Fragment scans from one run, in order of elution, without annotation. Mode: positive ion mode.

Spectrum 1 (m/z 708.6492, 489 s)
           m/z  Intensity (%)
=============================
      100.1126             11
      250.2538              8
      251.2564              5
      264.2686              5
      573.5812              7
      590.5868             18
      591.5914            100
      608.5911              4
      609.6008             32
      708.6531             58

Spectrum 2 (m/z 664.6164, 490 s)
           m/z  Intensity (%)
=============================
      264.2695             13
      337.2758              4
      339.2895            100
      341.3047             10
      363.2876             10
      365.3049             26
      367.3216              5
      565.5670             12
      628.6026             12
      629.5457             85
      646.6124             58
      647.5593             23

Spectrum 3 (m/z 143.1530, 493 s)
           m/z  Intensity (%)
=============================
       59.0637             22
       60.0465              3
       60.0537              2
       84.0823             12
      101.0357              2
      101.1094             23
      102.0933              9
      143.1541            100

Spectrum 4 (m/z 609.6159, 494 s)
           m/z  Intensity (%)
=============================
      236.2374             20
      237.2392             17
      254.2490              6
      573.5836              9
      591.5902            100

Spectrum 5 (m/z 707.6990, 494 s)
           m/z  Intensity (%)
=============================
       59.0640              4
      184.0725             21
      185.0759             10
      236.2346             24
      590.5837            100
      590.6040             17
      608.5851             29
      608.6153             10
      616.6077              4
      629.5443              4
      630.5273              6
      707.6972             54

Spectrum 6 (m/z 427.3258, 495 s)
           m/z  Intensity (%)
=============================
      118.9239              2
      162.9466             12
      166.0556              1
      184.0718              2
      222.0194              4
      264.2682             10
      295.2009              1
      308.2048              1
      397.7952              1
      406.3370              3
      418.3239             22
      427.3260            100

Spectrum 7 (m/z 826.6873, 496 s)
           m/z  Intensity (%)
=============================
      184.0732             32
      654.6163             10
      778.6050             20
      815.6989            100

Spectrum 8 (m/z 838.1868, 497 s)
           m/z  Intensity (%)
=============================
      654.6166             67
      655.6195             14
      778.6086            100
      779.6104             37
      838.1820             21

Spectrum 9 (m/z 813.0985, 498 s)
           m/z  Intensity (%)
=============================
      264.2684             33
      614.6213             15
      632.6328             47
      650.6407              6
      794.6866            100
      795.6915              8

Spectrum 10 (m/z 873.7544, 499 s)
           m/z  Intensity (%)
=============================
      184.0734             15
      815.7003            100
      873.7532             19

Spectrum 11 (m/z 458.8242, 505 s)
           m/z  Intensity (%)
=============================
      162.9415              2
      343.1935             61
      369.2111              3
      428.8323              9
      458.8267            100

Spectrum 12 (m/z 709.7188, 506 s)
           m/z  Intensity (%)
=============================
       88.1132             20
      236.2367             10
      586.5930              6
      592.5972              4
      604.6041             57
      610.6124              6
      622.6146             21
      709.7142            100

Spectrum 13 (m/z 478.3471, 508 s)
           m/z  Intensity (%)
=============================
       88.0770             13
       88.1133            100
      427.8319             16

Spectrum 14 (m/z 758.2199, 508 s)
           m/z  Intensity (%)
=============================
      147.0655              2
      184.0735              3
      207.0326              1
      221.0844              3
      266.9951              1
      281.0514             15
      295.1028              1
      326.9651              1
      341.0181              7
      355.0706              5
      415.0375              4
      429.0883              9
      503.1076             14
      758.2213            100

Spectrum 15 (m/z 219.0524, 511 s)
           m/z  Intensity (%)
=============================
       54.9896              6
       98.9760            100
      158.9951             20
      159.0318             32
      203.1440              9
      219.0515              5

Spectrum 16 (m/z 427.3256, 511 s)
           m/z  Intensity (%)
=============================
       83.0867              5
       88.1154              5
      100.1090              2
      100.1145              5
      102.1275              3
      139.0800              3
      162.9498              5
      185.1151              2
      222.0182              3
      328.2934              3
      355.8729              5
      367.2039              4
      418.3215             33
      427.3269            100

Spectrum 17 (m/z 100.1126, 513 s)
           m/z  Intensity (%)
=============================
       53.0433              5
       55.0578            100
       83.0875             79
      100.1141             65

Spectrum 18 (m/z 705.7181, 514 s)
           m/z  Intensity (%)
=============================
      184.0714             16
      266.2848             13
      588.6103             16
      606.6189            100
      645.5632              5
      705.7222             39

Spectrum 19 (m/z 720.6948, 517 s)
           m/z  Intensity (%)
=============================
       59.0630             11
      184.0715              3
      423.3485              1
      579.5372             17
      601.6235              2
      603.6275              1
      605.5469              1
      618.6188              2
      619.6182             11
      621.6300              4
      626.6069              1
      644.6277              2
      718.3688              1
      720.6987            100

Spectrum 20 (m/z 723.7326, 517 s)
           m/z  Intensity (%)
=============================
       88.1132             31
      264.2681              9
      600.6104              5
      606.6159              3
      618.6177             51
      624.6259             13
      636.6285             19
      723.7322            100

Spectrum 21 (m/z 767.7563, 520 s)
           m/z  Intensity (%)
=============================
       88.1132             28
      100.1129              5
      132.1374             48
      184.0728             13
      360.2656              5
      584.5229              9
      650.6356             30
      668.6539            100
      708.4991              8
      708.5394              7
      750.5695              8
      767.7604             66

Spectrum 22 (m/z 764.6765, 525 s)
           m/z  Intensity (%)
=============================
       83.0873              1
       88.1133              1
      100.1131             15
      102.1298              1
      184.0724              1
      579.5339             10
      646.6550              1
      647.6518              4
      664.6554              1
      665.6642              6
      764.6741            100

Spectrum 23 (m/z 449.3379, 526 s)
           m/z  Intensity (%)
=============================
       59.0632             71
      348.1918              4
      350.3352             11
      350.3462             18
      366.1729              6
      366.2154              3
      428.8293              6
      449.3372            100

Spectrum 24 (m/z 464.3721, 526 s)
           m/z  Intensity (%)
=============================
       74.0976             71
      337.1846              4
      343.0183              5
      413.8029              5
      431.0857              7
      434.3376             18
      447.1329              8
      464.3703            100

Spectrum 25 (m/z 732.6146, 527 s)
           m/z  Intensity (%)
=============================
      184.0732             28
      411.3476              6
      437.3697              4
      459.3528              6
      461.3574              4
      493.4258              6
      549.4908             15
      573.4858             12
      672.6242              5
      673.6363              3
      674.6318              4
      714.6130              4
      715.5902              3
      732.6155            100

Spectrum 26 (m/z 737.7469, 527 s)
           m/z  Intensity (%)
=============================
       88.1134             31
      264.2696             10
      614.6258              4
      620.6340             16
      632.6343             56
      638.6455             38
      650.6454             22
      737.7489            100

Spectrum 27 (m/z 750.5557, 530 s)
           m/z  Intensity (%)
=============================
      264.2686             15
      265.2719              9
      615.6261             10
      632.6332             21
      633.6365            100
      650.6434              7
      651.6475             33

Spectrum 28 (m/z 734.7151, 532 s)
           m/z  Intensity (%)
=============================
      184.0730             18
      437.3620             44
      439.3763             21
      463.3758             39
      489.3964             16
      491.4091             14
      517.4254             37
      545.4563             17
      547.4706             31
      573.4830             23
      617.6358             15
      633.6368             19
      634.6475             14
      635.6532            100

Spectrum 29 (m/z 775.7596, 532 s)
           m/z  Intensity (%)
=============================
       59.0632              8
      184.0722              9
      264.2678              8
      445.2003              4
      640.6310              9
      658.6473            100
      676.6622             35
      715.4583             11
      775.7667             34

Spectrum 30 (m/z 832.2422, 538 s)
           m/z  Intensity (%)
=============================
      184.0737              7
      185.0766              1
      221.0840              4
      266.9966              2
      281.0513              7
      341.0148              2
      355.0690             21
      415.0407              2
      429.0905              5
      503.1031              3
      649.5154              2
      772.6058              2
      773.5054              2
      832.2410            100

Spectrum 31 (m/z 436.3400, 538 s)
           m/z  Intensity (%)
=============================
       71.0892              5
       88.1161              2
      100.1117              3
      113.1333              2
      149.0232             42
      167.0320              7
      261.1423              4
      279.1623              7
      353.2150              3
      391.2883             48
      391.3181              3
      436.3443            100

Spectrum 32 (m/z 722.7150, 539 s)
           m/z  Intensity (%)
=============================
       59.0635              9
      425.3660              4
      437.3629              2
      449.3620              2
      451.3787              3
      463.3794              2
      477.3937              2
      535.4684              2
      605.6436              2
      623.6525             11
      635.6546              2
      646.6477              3
      704.6944              3
      722.7112            100

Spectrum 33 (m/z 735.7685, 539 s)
           m/z  Intensity (%)
=============================
       88.1126             17
      184.0728             24
      437.3674             14
      438.3666             14
      439.3754             13
      462.3658             20
      464.3798             12
      574.4927             14
      575.5040             27
      576.5076            100
      634.6490             20
      636.6598             16
      648.6580             19
      735.7623             55

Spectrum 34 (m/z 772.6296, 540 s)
           m/z  Intensity (%)
=============================
      184.0725              9
      236.2368              3
      264.2688              1
      313.2742              1
      451.3805              3
      453.3946              4
      474.4648              3
      477.3934              2
      571.4686              5
      687.6453              2
      690.5723             14
      754.7053             20
      755.6058              2
      772.6215            100

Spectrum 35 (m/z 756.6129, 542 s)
           m/z  Intensity (%)
=============================
       88.0765             19
       88.1131            100
       89.1161             24
      184.0728             68
      457.3300              9
      459.3508             11
      483.3450             18
      485.3612             12
      523.4772              7
      549.4912             12
      573.4928              7
      575.5021             72
      674.6588              9
      697.4706             18

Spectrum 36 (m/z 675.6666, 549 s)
           m/z  Intensity (%)
=============================
      360.3515             36
      640.6269            100
      641.6890             14
      642.0882              6
      642.2982              5
      642.6680             18
      642.8838              6
      658.6382              7
      675.6642              9

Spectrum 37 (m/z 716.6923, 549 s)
           m/z  Intensity (%)
=============================
       59.0637             27
      716.6913            100

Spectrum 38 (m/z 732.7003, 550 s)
           m/z  Intensity (%)
=============================
       74.0984             11
       88.1129              7
      184.0729             42
      337.2433              3
      459.3390              2
      523.4757              3
      551.5056              2
      696.5937              3
      715.5925              2
      732.7045            100

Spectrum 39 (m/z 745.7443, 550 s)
           m/z  Intensity (%)
=============================
       88.0765            100
       88.1131             77
      184.0730              9
      604.5371              6

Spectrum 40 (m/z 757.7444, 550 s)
           m/z  Intensity (%)
=============================
       55.0574              3
       83.0868              8
      100.1127             75
      697.5887              8
      757.7416            100

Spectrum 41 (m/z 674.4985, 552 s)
           m/z  Intensity (%)
=============================
      359.3462             15
      639.6227            100

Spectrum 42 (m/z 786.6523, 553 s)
           m/z  Intensity (%)
=============================
      184.0728            100
      285.2235              8
      313.2739              7
      465.3943             31
      467.4095             78
      487.3783              9
      513.3968             19
      547.4719             15
      569.4592              7
      575.5038              7
      597.4896             18
      599.5029             14
      603.5334              8
      769.6318             25

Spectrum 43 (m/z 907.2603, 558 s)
           m/z  Intensity (%)
=============================
      100.1128              2
      184.0715              3
      221.0837              2
      281.0534              5
      295.0986              1
      341.0220              3
      342.0165              4
      355.0685              6
      356.0667              5
      429.0847              7
      430.0889              5
      504.1114              1
      890.2392              2
      907.2557            100

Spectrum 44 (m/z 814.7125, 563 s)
           m/z  Intensity (%)
=============================
      184.0732             27
      261.2205              7
      493.4268              8
      515.4068              9
      517.4245             57
      519.4408            100
      543.4405             35
      545.4540              7
      571.4714             30
      573.4874              7
      597.4871             52
      599.5022             17
      779.6503              9
      797.6625             64

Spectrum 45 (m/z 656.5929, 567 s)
           m/z  Intensity (%)
=============================
      161.1320              5
      271.2297              5
      309.0488              9
      369.3517            100
      383.3179              5
      439.3728             12
      591.3708             17
      621.4245              8
      621.6368              5
      639.5819             12

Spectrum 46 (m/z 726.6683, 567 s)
           m/z  Intensity (%)
=============================
       88.1137              1
      439.3782              7
      453.3948             25
      467.4082             16
      481.4240             22
      495.4379              5
      509.4540             19
      523.4703             11
      537.4880             19
      726.6628            100

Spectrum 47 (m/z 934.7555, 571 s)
           m/z  Intensity (%)
=============================
       88.1135             21
      100.1127             17
      339.2888              7
      589.4828             12
      599.5018             30
      613.4834             11
      621.4836              9
      623.5051            100
      625.5144             40
      647.4968             11
      649.5201             18
      770.6333              7
      874.7097              7
      917.7214             55

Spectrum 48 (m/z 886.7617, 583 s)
           m/z  Intensity (%)
=============================
       88.1130              2
      100.1124              2
      573.4876              2
      575.5021             29
      577.5189             42
      599.5041              6
      613.4805              2
      869.7214             13
      886.7523            100

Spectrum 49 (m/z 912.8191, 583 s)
           m/z  Intensity (%)
=============================
       88.1134              9
      599.4994              7
      601.5179            100
      603.5327             32
      613.4799              7
      625.5175              6
      895.7367             31

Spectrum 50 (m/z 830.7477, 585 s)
           m/z  Intensity (%)
=============================
      531.4402             17
      533.4556             56
      535.4711            100
      545.4560             29
      547.4723             12
      557.4563             12
      559.4714             55
      571.4717             42
      573.4861             34
      575.5016             11
      585.4850             21
      587.5013             16
      599.5037             30
      813.6960             47

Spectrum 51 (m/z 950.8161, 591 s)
           m/z  Intensity (%)
=============================
       83.0874              8
       88.1130             11
      100.1131            100
      645.4880              9
      646.4891             18
      670.4842              7
      947.6905             10
      947.7775              7

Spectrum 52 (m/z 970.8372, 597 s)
           m/z  Intensity (%)
=============================
      269.2269              6
      313.2603              5
      337.2730              6
      339.2876              8
      597.4844              5
      623.5036             45
      625.5164            100
      647.5043             16
      649.5202             87
      651.5349             39
      671.5034             18
      673.5219             14
      697.5141             13
      953.7600             51

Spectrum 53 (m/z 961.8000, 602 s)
           m/z  Intensity (%)
=============================
       59.0628              3
      575.5029              2
      876.7112              7
      901.6754             33
      902.6749              2
      903.7295              1
      944.7905              2
      961.7962            100

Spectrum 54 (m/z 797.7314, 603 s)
           m/z  Intensity (%)
=============================
      467.4099              5
      468.4110              7
      496.4421              5
      497.4469              6
      522.4597              5
      523.4667             14
      524.4706             20
      525.4792              6
      551.4977              7
      552.5015              9
      579.5272              5
      580.5328              6
      608.5693              7
      797.7330            100

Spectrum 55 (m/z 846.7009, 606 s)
           m/z  Intensity (%)
=============================
      237.2206              4
      263.2362             11
      313.2730              6
      547.4681             66
      549.4839            100
      551.5051              7
      573.4832             94
      575.4987             89
      577.5148             12
      601.5148             63
      603.5308             10
      811.7151              9
      829.7240             46
      844.0471              6

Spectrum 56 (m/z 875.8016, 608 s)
           m/z  Intensity (%)
=============================
      574.4892             18
      575.4958             43
      576.5035             78
      577.5091            100
      578.5131             80
      579.5233             15
      580.5278             11
      600.5061             35
      601.5097             76
      602.5133             68
      603.5250             24
      604.5273             20
      840.7421              8
      858.7515             75

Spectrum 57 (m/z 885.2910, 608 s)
           m/z  Intensity (%)
=============================
      563.5026             54
      564.5061             27
      575.5004              9
      580.8284             34
      581.8391             22
      585.4901              9
      589.5200              7
      611.5065              8
      612.8844             20
      613.8898              9
      866.8290             16
      867.7434             10
      868.7458             18
      885.2864            100

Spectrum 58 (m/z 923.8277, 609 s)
           m/z  Intensity (%)
=============================
      339.2904             20
      340.2940             11
      576.5076             14
      600.5076             11
      601.5197             59
      602.5230             93
      603.5355             59
      604.5378            100
      623.5044             39
      624.5079             75
      625.5207             20
      626.5237             39
      650.5237             12
      906.7628             87

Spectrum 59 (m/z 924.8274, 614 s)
           m/z  Intensity (%)
=============================
      575.5029             32
      577.5186             40
      578.5225             95
      579.5248             84
      599.5026             13
      601.5184             58
      603.5323             27
      624.5062             22
      625.5170             98
      627.5344             56
      650.5216             22
      651.5277             45
      653.5498             15
      907.7713            100

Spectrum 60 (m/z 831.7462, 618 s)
           m/z  Intensity (%)
=============================
      184.0749              1
      501.4622              1
      549.4884             20
      551.5041             16
      575.5007             31
      577.5223             15
      603.5323              4
      813.7165              2
      813.7397              3
      814.7400              1
      831.7380            100

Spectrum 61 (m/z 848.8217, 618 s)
           m/z  Intensity (%)
=============================
      239.2369              5
      263.2369              5
      313.2739              7
      547.4717              9
      549.4846             75
      551.5002             69
      575.5003            100
      577.5146             78
      603.5327             31
      831.7415             12
      846.0573              4

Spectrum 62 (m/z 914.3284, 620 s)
           m/z  Intensity (%)
=============================
      608.8586              5
      609.8655             48
      610.8715             53
      611.8776             41
      612.8835             25
      613.8908             11
      914.3234            100

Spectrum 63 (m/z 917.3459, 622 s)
           m/z  Intensity (%)
=============================
      611.8792             27
      612.8839            100
      613.8900             76
      614.8956             19
      917.3430             97

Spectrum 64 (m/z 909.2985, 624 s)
           m/z  Intensity (%)
=============================
      604.8325             15
      605.8383             18
      606.8309              5
      606.8533              8
      607.8376              7
      607.8622             10
      608.8572             13
      609.8685              9
      610.8527              4
      610.8763              4
      611.8694              3
      612.8870              5
      879.7487             19
      909.2991            100

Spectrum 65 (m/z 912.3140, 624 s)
           m/z  Intensity (%)
=============================
      589.5132              3
      591.5329             25
      607.8558             16
      608.8547             23
      609.8651             17
      610.8742             13
      611.8780              8
      612.8854              4
      613.5175              5
      613.8890              2
      625.5176              7
      894.8669             12
      895.7728              7
      912.3149            100

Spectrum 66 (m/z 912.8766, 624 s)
           m/z  Intensity (%)
=============================
      264.2682             13
      287.2374              9
      565.5177              7
      589.5203              9
      591.5349             97
      603.5349             10
      611.5024              8
      613.5176             27
      614.6226             17
      625.5196             26
      627.5334              8
      630.6127              7
      894.8643            100
      895.7753             28

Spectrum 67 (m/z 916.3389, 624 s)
           m/z  Intensity (%)
=============================
      610.8741              4
      611.8799             43
      612.8858             41
      613.8915             14
      614.8962              2
      916.3405            100

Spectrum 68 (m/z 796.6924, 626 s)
           m/z  Intensity (%)
=============================
      100.1131             16
      184.0742              6
      495.4372              7
      523.4708            100
      551.5017             51

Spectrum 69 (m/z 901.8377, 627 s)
           m/z  Intensity (%)
=============================
      577.5190             67
      578.5220            100
      599.5015             13
      600.5073             24
      601.5187             48
      602.5219             84
      603.5344             28
      604.5375             55
      605.5508             16
      606.5540             34
      627.5348             26
      628.5381             55
      883.8655             14
      884.7771             51

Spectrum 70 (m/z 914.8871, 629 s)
           m/z  Intensity (%)
=============================
      589.5179             23
      591.5315             33
      599.5013             10
      601.5120             52
      603.5325             38
      615.5316            100
      617.5484             57
      627.5345             36
      629.5500             12
      632.6301             11
      634.6441             13
      641.5471             14
      896.8802             44
      897.7895             40

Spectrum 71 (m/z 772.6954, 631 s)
           m/z  Intensity (%)
=============================
       83.0871              1
      100.1135             21
      184.0741              6
      343.1998              3
      344.1970              2
      772.6961            100

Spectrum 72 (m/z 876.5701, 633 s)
           m/z  Intensity (%)
=============================
      265.2531              6
      575.5021             36
      577.5168            100
      579.5312             30
      603.5319             82
      605.5458             12
      859.7751             13

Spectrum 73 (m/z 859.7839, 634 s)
           m/z  Intensity (%)
=============================
      184.0729              3
      369.3540              4
      564.5439              3
      575.4953              5
      577.5193             47
      579.5370              6
      603.5345             20
      758.5639              5
      841.7690              5
      859.7725            100

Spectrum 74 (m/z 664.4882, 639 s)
           m/z  Intensity (%)
=============================
      161.1317              4
      367.3330              9
      369.3514            100
      608.3910              5
      629.5349              6

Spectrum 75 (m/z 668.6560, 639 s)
           m/z  Intensity (%)
=============================
      369.3522             45
      370.3555            100
      371.3586             73

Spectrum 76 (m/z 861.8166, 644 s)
           m/z  Intensity (%)
=============================
      538.5190              6
      561.5296             14
      562.5259             19
      563.5424             11
      564.5418             31
      576.5150              8
      577.5197            100
      579.5361             92
      587.5349             12
      588.5461             30
      590.5606              9
      605.5530             97
      760.5803              5
      844.7927             17

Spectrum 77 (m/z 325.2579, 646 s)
           m/z  Intensity (%)
=============================
       88.1137             97
      127.0912             27
      139.0079             11
      196.1347             10
      223.1004             10
      226.1464             10
      238.1210             11
      238.1460              8
      238.1614              8
      242.1864             28
      283.1434              9
      283.1612             15
      307.2188             12
      325.2623            100

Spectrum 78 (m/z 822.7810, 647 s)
           m/z  Intensity (%)
=============================
      184.0726              5
      523.4747             41
      523.5116             13
      537.5226              7
      549.4935            100
      551.5071             18
      563.5301             11
      577.5204             41
      745.6293              5
      762.5665              7
      805.7607             17

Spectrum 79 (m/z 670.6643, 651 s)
           m/z  Intensity (%)
=============================
      369.3520             39
      370.3557            100
      371.3592             69

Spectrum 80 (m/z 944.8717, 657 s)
           m/z  Intensity (%)
=============================
      575.5038              6
      577.5175              2
      603.5339             12
      605.5421              1
      643.5693              2
      644.5670              1
      645.5815             21
      647.5965              5
      671.5965              5
      673.6124              2
      926.9240              2
      927.8356              1
      944.8615            100

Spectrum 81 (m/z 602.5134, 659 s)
           m/z  Intensity (%)
=============================
       88.0858              3
       88.1128             50
      602.5164            100

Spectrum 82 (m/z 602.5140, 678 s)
           m/z  Intensity (%)
=============================
       88.0760              4
       88.1133             41
      602.5156            100

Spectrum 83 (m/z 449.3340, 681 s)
           m/z  Intensity (%)
=============================
       59.0635             43
       88.1119              4
      279.1485              4
      348.1777              4
      348.3411              3
      350.3443              9
      366.1730              5
      366.2159              4
      367.1625              2
      389.0153              2
      389.3385              2
      390.1714              2
      407.2917              2
      449.3399            100

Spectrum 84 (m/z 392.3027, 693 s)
           m/z  Intensity (%)
=============================
      149.0234            100
      150.0264             49
      167.0335             13
      168.0373              6
      280.1620              8

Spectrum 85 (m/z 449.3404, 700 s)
           m/z  Intensity (%)
=============================
       59.0634             39
       88.1127              2
      350.3430              8
      362.2110              2
      366.2104              3
      449.3416            100

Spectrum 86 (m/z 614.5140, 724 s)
           m/z  Intensity (%)
=============================
       83.0876              1
      100.1129             21
      266.9996              2
      281.0145              5
      295.0311              2
      309.0477              1
      549.3185              2
      554.1803              1
      563.3433              6
      579.3739              7
      579.5356              2
      597.3848              2
      597.4551              2
      614.5159            100

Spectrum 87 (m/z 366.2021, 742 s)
           m/z  Intensity (%)
=============================
       88.1134             57
      201.0457             10
      223.1062              5
      279.0935            100
      366.2001             40

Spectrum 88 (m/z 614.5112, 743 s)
           m/z  Intensity (%)
=============================
      100.1126             21
      252.9827              2
      266.9982              2
      281.0133              5
      295.0314              2
      309.0427              1
      549.3242              2
      554.1938              2
      563.3478              6
      579.3777              9
      579.5344              2
      597.3909              4
      597.4518              3
      614.5164            100

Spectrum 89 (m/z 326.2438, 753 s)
           m/z  Intensity (%)
=============================
       88.0775              5
       88.1133            100
       89.1159              5
      100.1135              4
      181.0148              4
      239.1457             14
      265.9584              4
      265.9879              8
      309.2274             20
      326.2455             95

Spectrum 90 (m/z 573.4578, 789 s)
           m/z  Intensity (%)
=============================
       59.0632            100
      261.1076             14
      413.2610              5
      437.2119              5
      453.1869              7
      455.2142             16
      513.1817             23
      513.2360             13

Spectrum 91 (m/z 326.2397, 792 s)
           m/z  Intensity (%)
=============================
       88.0771              5
       88.1134             99
       89.1170              5
      100.1128              6
      181.0133              4
      239.1459             16
      265.9548              5
      265.9915              9
      266.9825              5
      284.1583              5
      284.1961              5
      309.1873              5
      309.2285             21
      326.2443            100

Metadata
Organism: Homo sapiens
Clinical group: healthy control
Method: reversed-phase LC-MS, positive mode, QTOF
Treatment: peak exercise
Material: plasma
Study: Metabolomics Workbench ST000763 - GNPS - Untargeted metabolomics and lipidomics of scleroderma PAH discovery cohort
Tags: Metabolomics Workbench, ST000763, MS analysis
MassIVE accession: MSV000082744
